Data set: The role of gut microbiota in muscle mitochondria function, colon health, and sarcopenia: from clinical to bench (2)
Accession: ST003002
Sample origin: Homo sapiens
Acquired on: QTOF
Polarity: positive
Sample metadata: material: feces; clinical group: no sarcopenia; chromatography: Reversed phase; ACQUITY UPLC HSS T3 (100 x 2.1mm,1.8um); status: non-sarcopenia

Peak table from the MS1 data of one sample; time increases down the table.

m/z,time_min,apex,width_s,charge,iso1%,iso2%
439.4,10.48,3.7e2,2,-,-,-
501.4,10.49,2.8e2,10,-,-,-
459.3,10.50,5.7e2,18,-,-,-
181.1,10.50,4.0e2,21,-,-,-
297.2,10.50,2.7e2,3,-,-,-
372.3,10.51,7.6e2,4,-,-,-
441.3,10.51,5.3e2,4,-,-,-
94.0,10.51,3.7e2,30,-,-,-
429.4,10.51,1.6e3,2,1,25,-
487.4,10.51,1.4e3,3,1,27,-
507.4,10.51,3.1e2,8,-,-,-
81.0,10.51,2.8e2,4,-,-,-
533.4,10.52,6.0e2,24,-,-,-
557.4,10.52,3.2e2,10,-,-,-
491.4,10.52,3.1e2,5,-,-,-
463.3,10.52,2.8e2,3,-,-,-
493.4,10.53,3.1e2,3,-,-,-
423.4,10.53,2.9e2,2,-,-,-
381.3,10.54,1.4e3,9,1,28,-
505.3,10.54,5.0e2,11,-,-,-
480.4,10.55,1.4e3,3,1,39,-
357.3,10.55,8.9e2,3,-,-,-
485.3,10.55,8.7e2,4,-,-,-
746.6,10.55,5.1e2,10,-,-,-
463.3,10.55,4.1e2,6,-,-,-
559.4,10.55,3.4e2,10,-,-,-
309.2,10.55,8.8e2,10,-,-,-
702.5,10.55,8.6e2,10,1,45,-
427.3,10.55,3.3e2,2,-,-,-
513.4,10.55,2.6e2,5,-,-,-
658.5,10.59,1.8e3,9,-,-,-
521.4,10.59,4.5e2,12,-,-,-
600.5,10.59,3.3e2,12,-,-,-
297.2,10.59,2.9e2,6,-,-,-
441.3,10.60,5.2e2,6,-,-,-
561.4,10.60,4.4e2,12,-,-,-
295.2,10.60,2.5e2,3,-,-,-
579.3,10.61,9.3e2,3,1,50,-
663.5,10.61,4.7e2,10,-,-,-
331.2,10.61,4.6e2,10,-,-,-
